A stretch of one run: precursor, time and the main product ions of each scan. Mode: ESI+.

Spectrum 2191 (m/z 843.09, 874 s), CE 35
497.2139;68 497.8622;100 631.3556;41 671.5099;18 678.2890;77 691.1453;83 812.2571;64 825.4008;75

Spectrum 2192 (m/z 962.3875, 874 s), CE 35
344.8005;54 487.2105;23 508.0668;27 521.0781;27 619.0581;45 668.4789;30 669.5601;47 865.2320;100 891.3415;22 945.7164;53

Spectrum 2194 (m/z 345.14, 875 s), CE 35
128.8968;8 129.8766;10 147.0294;11 165.1459;19 182.9998;100 213.1207;15 270.2575;10 286.2657;5 299.9540;16 327.3237;34

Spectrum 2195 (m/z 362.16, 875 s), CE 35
199.9070;20 215.2529;27 229.2135;39 243.2363;27 246.1636;22 264.0793;100 281.2298;50 318.1784;24 324.2044;16 341.8554;15

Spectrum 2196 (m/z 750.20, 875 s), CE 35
268.0218;20 406.2798;77 487.2599;31 503.3311;18 531.3002;43 634.6859;17 692.3925;100 705.6153;17 712.8458;28 732.4699;18

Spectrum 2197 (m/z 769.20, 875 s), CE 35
367.1796;41 425.1761;100 529.3881;11 570.2977;3 621.4398;3 666.8996;5 671.1697;5 693.6738;7 716.1892;7 733.2507;4

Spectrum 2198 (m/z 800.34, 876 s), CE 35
324.8968;20 344.9604;50 507.0038;29 600.4603;42 604.0815;28 668.5602;24 684.8347;29 740.8341;36 778.5645;100 782.0301;22

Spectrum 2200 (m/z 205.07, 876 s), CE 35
149.0489;12 161.0269;6 187.0101;78 187.9407;100

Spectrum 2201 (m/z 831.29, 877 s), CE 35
367.4538;42 449.2324;17 478.1902;14 487.1132;100 669.2269;10 733.2695;9 794.9671;7

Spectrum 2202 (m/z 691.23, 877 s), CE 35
347.1369;13 367.1864;37 368.1923;2 509.2473;46 510.3024;7 528.5139;7 529.3171;100 530.3760;14 540.1783;8 673.3055;2

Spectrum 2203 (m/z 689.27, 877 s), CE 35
365.0544;23 407.3445;14 472.4337;14 509.3066;51 527.1973;100 589.0782;15 629.3157;33 641.3273;18 665.1710;27 672.1616;72

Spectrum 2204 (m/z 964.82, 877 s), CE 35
425.9691;38 489.0003;100 506.7763;63 508.0378;28 671.0315;71 849.7147;31

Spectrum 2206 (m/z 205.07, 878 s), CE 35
71.9574;14 129.9249;9 132.9678;10 176.9242;100 187.0768;92 187.9957;20

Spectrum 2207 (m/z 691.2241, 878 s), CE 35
347.1944;8 367.3033;28 368.3090;4 509.2490;41 510.3276;6 529.2966;100 530.4056;15 540.1412;5 593.1366;9 672.5238;6

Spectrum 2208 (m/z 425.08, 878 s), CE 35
365.2892;1 367.2440;100 389.2056;4 407.2972;2 417.1414;1

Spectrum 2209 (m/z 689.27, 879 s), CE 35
347.2665;86 365.4139;78 509.1387;83 527.1919;41 528.3925;57 534.1401;41 553.4420;46 603.3925;57 629.4857;87 672.1077;100

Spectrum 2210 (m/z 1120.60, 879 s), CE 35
542.4780;95 865.0308;100 1102.0901;64

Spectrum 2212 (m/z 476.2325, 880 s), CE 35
146.9749;7 164.9081;11 183.0269;100 344.8304;33 457.9226;1

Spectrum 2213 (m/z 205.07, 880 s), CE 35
71.9296;8 149.0858;7 169.8204;10 176.9418;100 187.0678;45

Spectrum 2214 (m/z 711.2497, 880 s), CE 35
365.0612;13 367.3005;100 368.2371;40 387.0620;6 564.9252;8 577.1394;2 596.0050;6 614.0165;6 702.3746;7

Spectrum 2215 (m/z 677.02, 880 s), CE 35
472.5037;13 514.5262;13 540.5851;14 541.2520;100 542.2714;26 545.1797;13 562.2794;31 641.0264;30 657.9872;15 659.2798;20

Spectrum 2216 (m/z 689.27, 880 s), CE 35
347.2908;21 365.1908;19 467.4604;15 509.2971;25 527.2673;100 528.3720;10 569.0366;12 629.2769;31 630.5972;20 672.0493;35

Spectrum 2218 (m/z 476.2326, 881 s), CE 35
146.9824;4 164.9473;10 183.0348;100 344.2570;6 344.9995;26

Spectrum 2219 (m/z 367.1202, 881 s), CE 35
205.0027;100 206.0558;29 350.2404;2

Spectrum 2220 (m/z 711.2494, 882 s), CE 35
325.3370;9 367.2720;100 368.2421;56 370.2207;5 486.8699;5 564.7016;10 613.4318;10 666.3150;20 702.8484;31 704.5590;12

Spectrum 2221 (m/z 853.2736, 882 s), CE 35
367.2433;4 509.2882;11 529.3174;23 530.2922;3 671.3483;23 672.3834;3 691.3218;100 692.4289;8 733.4984;1 835.2029;1

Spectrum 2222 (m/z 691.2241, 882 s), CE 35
330.1262;4 347.0639;7 367.3617;44 509.2890;28 529.3813;100 530.0126;15 579.0038;3 631.3500;3 652.9210;3 673.3433;14

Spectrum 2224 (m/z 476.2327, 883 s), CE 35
146.9289;6 165.0039;9 183.0475;100 344.3267;8 345.0068;23

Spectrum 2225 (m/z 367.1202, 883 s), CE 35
192.1219;1 199.9920;1 205.0090;100 206.0906;51 206.8969;1 239.0150;2 324.3876;4 332.0356;1 350.2195;9

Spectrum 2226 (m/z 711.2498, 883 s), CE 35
367.1991;100 368.1859;51 370.2852;8 452.3812;5 477.6601;7 529.2735;6 614.1612;6 654.4086;14 667.3406;5 676.3239;7

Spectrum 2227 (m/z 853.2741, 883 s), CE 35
367.2315;3 509.1570;7 510.0889;2 529.3217;51 671.3032;12 672.2738;8 691.3240;100 692.4495;15 792.1837;2 816.9556;4

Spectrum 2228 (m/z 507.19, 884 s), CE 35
183.0481;100 326.8719;28 330.2295;15 344.6931;51 379.1946;26 409.2568;22 479.4210;23 489.0483;50 495.1030;21 498.8509;17

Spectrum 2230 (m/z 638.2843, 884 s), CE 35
183.0077;100 324.9326;13 344.2664;50 345.0026;87 456.1666;17 506.7365;87 539.8940;25 565.9269;11 620.9079;10 626.4466;18

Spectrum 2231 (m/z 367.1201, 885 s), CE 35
204.9698;100 206.0947;57 207.0952;2 239.1425;1 322.2319;2 350.0457;4

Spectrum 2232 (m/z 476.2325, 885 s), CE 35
164.9432;5 182.9904;100 184.0302;36 294.9713;9 345.3842;7 346.0179;26 367.3015;8 379.1313;6 441.1096;10 459.3802;4

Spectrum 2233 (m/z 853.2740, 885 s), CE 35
347.1137;2 509.1511;12 529.2874;27 530.1631;2 671.3786;16 672.2597;2 691.3690;100 692.4044;8 792.0027;2 793.0493;3

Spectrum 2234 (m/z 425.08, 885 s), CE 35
367.2132;100 389.2762;3

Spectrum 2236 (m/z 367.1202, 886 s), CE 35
205.0790;100 277.0723;1

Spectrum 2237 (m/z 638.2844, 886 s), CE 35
182.8854;100 236.8282;13 325.2883;5 345.0853;52 380.3489;24 495.9120;16 507.1631;58 539.8795;24 567.3058;10 599.8075;6

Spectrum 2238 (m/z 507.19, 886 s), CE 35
152.1597;27 257.7642;12 344.8219;100 357.1844;12 367.1629;74 409.7835;21 488.4776;39 489.2665;40

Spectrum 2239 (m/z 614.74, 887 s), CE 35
271.1508;100 367.3271;14 396.9069;15 453.3605;16 467.0205;24 506.8284;16 516.0222;18 579.3078;36 596.3482;17 597.5705;20

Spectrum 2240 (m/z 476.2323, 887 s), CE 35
183.0392;100 184.0721;32 294.8635;16 344.0028;6 344.8698;23 345.8765;32 367.2369;9 378.9773;12 441.1311;13 458.8620;8

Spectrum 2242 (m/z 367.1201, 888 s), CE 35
205.0627;100

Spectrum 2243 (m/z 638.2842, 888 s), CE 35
183.0749;64 324.8996;15 344.3785;29 345.0033;100 367.2150;11 506.9793;66 540.0874;11 601.6777;8 620.6967;10 629.7375;23

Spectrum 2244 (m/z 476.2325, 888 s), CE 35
183.0758;100 184.0209;31 295.0107;16 344.9911;15 346.1369;16 367.2652;9 379.0349;4 386.9421;8 441.1637;5 459.1833;8

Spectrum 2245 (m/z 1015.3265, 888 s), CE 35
347.1770;10 367.1562;6 509.3340;24 529.4039;33 671.2542;50 691.3274;65 833.4231;93 853.3646;100 854.4757;6 864.3838;5

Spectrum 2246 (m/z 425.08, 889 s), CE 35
365.0957;1 367.1558;100 389.2901;4 406.9703;2

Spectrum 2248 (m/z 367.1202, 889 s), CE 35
205.0039;100 205.9703;1

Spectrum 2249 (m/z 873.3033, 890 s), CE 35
367.3214;12 495.7056;9 529.0665;100 696.8291;10 726.0476;12 801.1533;10 813.8464;10 834.8466;10 837.3494;23 855.2866;11

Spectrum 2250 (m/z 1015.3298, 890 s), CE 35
367.1476;5 509.2239;20 527.2701;5 529.4101;27 671.3164;57 691.3676;71 692.3956;7 833.4225;63 853.3815;100 854.4976;8

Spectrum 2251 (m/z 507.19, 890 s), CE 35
183.0718;100 324.9823;39 344.9876;46 355.2539;19 367.2955;33 415.9913;22 416.9735;24 468.7931;30 471.1192;27 488.7664;21

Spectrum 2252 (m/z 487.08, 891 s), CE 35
227.1877;2 286.7657;1 305.1395;8 367.2502;100 389.0560;2 451.0125;1

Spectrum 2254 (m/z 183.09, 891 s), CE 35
128.9510;13 141.8257;3 146.9200;50 164.9324;100

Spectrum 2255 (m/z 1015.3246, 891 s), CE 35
367.3386;8 509.2068;15 529.2948;27 671.4069;52 691.3276;64 692.4828;3 833.3177;56 834.3525;4 853.4264;100 854.4258;3

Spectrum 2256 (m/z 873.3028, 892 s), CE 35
471.2249;22 494.1022;21 529.2312;100 683.4515;21 726.1182;9 740.6334;31 742.5794;66 758.4594;17 855.2221;47

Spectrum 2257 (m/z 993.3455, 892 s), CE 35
340.8965;100 649.1875;29 705.7555;12 752.1332;39 936.2876;33 956.5896;14

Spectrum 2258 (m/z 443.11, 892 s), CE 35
135.9483;9 260.9578;14 344.8567;39 361.9795;28 367.2545;100 369.0296;29 383.1259;10 397.2298;67 398.6858;15 414.7778;9

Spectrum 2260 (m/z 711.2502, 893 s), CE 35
321.0894;4 367.2240;100 376.6707;9 388.2182;16 443.2400;3 529.2336;3 623.1038;3

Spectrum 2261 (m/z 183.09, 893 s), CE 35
128.8895;9 146.8487;48 164.9196;100

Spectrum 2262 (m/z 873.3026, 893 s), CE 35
529.1065;100 582.3062;17 652.3287;14 706.3120;11 742.0458;23 748.0827;11 774.8815;33 827.3232;12 864.0656;33 864.9273;21

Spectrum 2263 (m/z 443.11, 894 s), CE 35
183.0392;19 261.0530;8 344.7927;27 367.2893;100 369.3367;7 383.2564;20 385.1650;7 405.1847;8 407.0450;5 425.1633;4

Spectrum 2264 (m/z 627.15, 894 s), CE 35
283.1758;11 367.1825;100 501.0224;9 507.1182;5 529.0676;5 530.1179;6 536.6415;8 565.0071;6 590.8964;11 610.1263;5

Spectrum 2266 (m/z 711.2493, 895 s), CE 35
366.1180;2 367.1611;100 513.1158;2 531.1244;2 546.1729;2 662.6367;2 674.0362;3 675.2275;3 693.1362;2 702.4744;3

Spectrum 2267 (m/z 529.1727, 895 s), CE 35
205.1069;4 347.1809;26 348.2592;2 367.1547;100 368.2177;8

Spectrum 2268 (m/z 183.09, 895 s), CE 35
110.9791;1 128.9762;9 141.9274;4 146.8624;49 164.9090;100

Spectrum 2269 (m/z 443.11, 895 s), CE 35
183.0759;10 261.1249;8 334.8848;8 344.9641;40 362.2142;12 367.2665;100 369.0686;11 383.2234;40 385.2453;8 425.1431;10

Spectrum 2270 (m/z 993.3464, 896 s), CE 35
501.0259;36 530.1128;37 611.3108;55 649.1590;100 836.3198;91 843.7833;15 872.8420;24 874.1562;39 895.1008;78 907.0564;20

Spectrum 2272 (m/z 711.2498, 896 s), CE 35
267.1568;1 367.2220;100 558.1999;5 626.8448;7 675.1291;4 693.6636;3

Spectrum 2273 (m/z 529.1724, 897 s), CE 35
205.1521;5 347.1025;31 348.1850;4 367.1544;100 368.3081;7 474.4166;1

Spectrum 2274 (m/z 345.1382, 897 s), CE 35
164.9572;6 183.0225;100 209.0043;5 212.9819;4 271.7504;4 275.2143;4 284.8105;14 287.0251;10 309.2986;5 327.1874;9

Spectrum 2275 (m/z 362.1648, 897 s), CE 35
192.0568;8 215.2207;15 229.1044;13 264.1736;5 272.9454;14 287.0704;8 297.2791;5 325.8730;16 344.0685;27 344.9383;100

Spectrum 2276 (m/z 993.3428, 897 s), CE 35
949.4576;100

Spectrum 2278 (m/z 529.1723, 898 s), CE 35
205.0870;5 347.1469;36 348.2156;2 367.2066;100 368.3172;10

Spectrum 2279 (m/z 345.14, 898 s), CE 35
183.0235;100 214.1671;9 214.8176;2 229.1281;3 247.0913;5 273.0938;3 287.1608;9 309.3137;4 327.2036;2 328.2509;3

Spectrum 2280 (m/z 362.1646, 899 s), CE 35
144.9790;35 182.9368;57 200.1325;21 242.0135;9 281.1048;100 327.0808;63 341.9259;43 345.2633;97

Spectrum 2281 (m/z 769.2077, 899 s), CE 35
367.2006;57 425.0118;100 427.2402;2 529.4800;6 575.1066;5 588.6722;4 636.6292;3 649.4036;1 671.1274;2 706.1648;4

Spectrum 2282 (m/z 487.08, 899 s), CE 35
227.2579;3 297.2190;1 305.0795;8 341.2039;1 367.2362;100 389.2411;2 451.2400;1 469.2358;2

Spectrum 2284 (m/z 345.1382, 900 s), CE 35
136.0885;3 146.8736;8 165.1038;10 183.0298;100 261.0751;3 271.1164;4 300.8087;8 317.3203;7 327.0646;18 336.0745;4

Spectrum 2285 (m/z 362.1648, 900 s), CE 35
182.9178;65 228.9843;100 249.2495;26 255.1266;26 263.9717;27 273.8651;29 281.1748;91 323.8467;64 325.9552;32 334.2393;23

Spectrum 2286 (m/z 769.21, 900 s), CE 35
367.1411;14 424.9625;100 479.4711;3 543.1746;2 585.5112;9 635.6845;2 654.4930;1 656.0185;9 693.5468;6 733.1984;19

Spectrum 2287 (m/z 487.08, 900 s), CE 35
210.1755;1 305.0456;8 367.2293;100 389.1740;1 444.7075;1 450.9466;1 455.2603;2

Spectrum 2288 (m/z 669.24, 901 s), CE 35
324.9554;76 480.4033;32 488.9261;31 500.2109;66 506.9824;43 533.1652;39 558.4371;35 571.2501;34 620.8176;41 651.4055;100

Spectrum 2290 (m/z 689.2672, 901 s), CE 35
344.9225;17 347.1224;15 365.3120;14 509.3160;100 510.2822;11 527.3630;96 581.3693;10 629.2632;48 630.3597;15 671.2925;12

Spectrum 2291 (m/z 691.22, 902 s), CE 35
346.0731;1 347.1569;6 367.2917;35 368.0287;2 509.1673;40 510.2656;4 529.2715;100 530.3704;12 540.4099;4 543.4986;1

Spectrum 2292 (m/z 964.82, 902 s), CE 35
349.4339;33 620.5556;31 689.3383;21 725.6488;16 740.7377;29 825.8796;100 829.3583;33 890.7108;29 925.9128;54 927.3782;31

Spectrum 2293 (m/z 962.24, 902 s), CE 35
263.7113;16 330.2335;16 504.3854;8 814.2432;20 864.3918;24 903.3923;21 917.7802;11 944.4105;100

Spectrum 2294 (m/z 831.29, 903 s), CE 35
367.1365;39 487.1481;100 593.2087;8 615.5516;10 694.6207;10 706.1476;7 722.3922;15 733.3312;7 793.2922;8 799.6431;14

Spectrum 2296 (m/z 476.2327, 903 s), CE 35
164.8058;10 183.0186;100 344.8380;44 347.1615;2 359.9602;3 378.0484;5 401.9591;6 403.7006;2 439.3537;8 458.4048;8

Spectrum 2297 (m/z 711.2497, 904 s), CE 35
367.3461;44 368.2549;100 436.2996;10 550.7435;7 583.4870;10 594.3326;12 651.8622;6 694.1602;5

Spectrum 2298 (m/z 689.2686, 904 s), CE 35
347.1225;15 365.2997;13 509.2070;53 516.9280;11 527.3073;100 528.2346;16 591.2407;24 629.2413;19 671.6546;39 672.3867;22

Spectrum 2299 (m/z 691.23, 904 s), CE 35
347.2504;10 348.1458;2 367.2476;33 368.2502;3 509.1910;43 510.2283;6 529.2676;100 530.3406;11 540.1918;3 593.2495;4

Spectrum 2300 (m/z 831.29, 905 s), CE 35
354.8764;13 367.4207;45 369.2942;22 487.0753;100 659.4548;29 665.6428;26 747.0311;18 795.1721;10

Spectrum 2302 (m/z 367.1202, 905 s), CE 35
192.0791;3 205.0578;100 205.9980;70 207.2254;2 278.1596;2 292.7105;1 349.1942;3 350.0362;4 350.9711;2 354.3042;3

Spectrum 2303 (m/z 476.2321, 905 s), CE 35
146.9283;8 165.0854;2 183.0496;100 326.3636;1 344.9002;26 363.0345;2 368.1569;8 440.2431;5 458.2237;8 464.1801;7

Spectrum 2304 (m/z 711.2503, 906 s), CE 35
367.2263;90 368.3345;100 421.0788;6 536.1718;4 538.4877;4 565.2631;8 583.5250;5 597.6562;11 668.4514;26 675.7688;2

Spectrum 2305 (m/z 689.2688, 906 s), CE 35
364.8611;11 509.1742;43 516.7568;19 525.2238;9 527.3337;100 528.2987;14 629.2083;26 670.6140;9 671.2346;12 672.3122;18

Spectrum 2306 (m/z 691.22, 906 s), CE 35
347.2041;5 367.2729;24 509.2398;35 510.4608;2 529.2025;100 530.3687;12 540.0128;4 593.0049;2 606.1730;2 683.4982;3

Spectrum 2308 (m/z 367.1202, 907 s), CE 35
140.9591;1 159.1572;2 192.1259;5 205.0219;100 206.1088;77 206.9903;3 246.0784;3 277.2825;2 321.9048;4 350.1776;1

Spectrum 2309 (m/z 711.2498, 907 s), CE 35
350.1515;6 367.1810;100 368.2159;57 480.5355;5 531.8126;6 536.3931;7 613.8983;36 626.4337;19 693.8698;7 704.2108;6

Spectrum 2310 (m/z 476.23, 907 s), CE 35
182.9890;100 306.2566;2 344.6660;30 439.8459;3 457.6850;9 458.5335;5 466.9330;27

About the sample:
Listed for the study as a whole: food metagenome, blank sample
MS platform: LTQ-FT (Thermo Fisher Scientific)
Sample: organism: food metagenome; food: Pork hum
Data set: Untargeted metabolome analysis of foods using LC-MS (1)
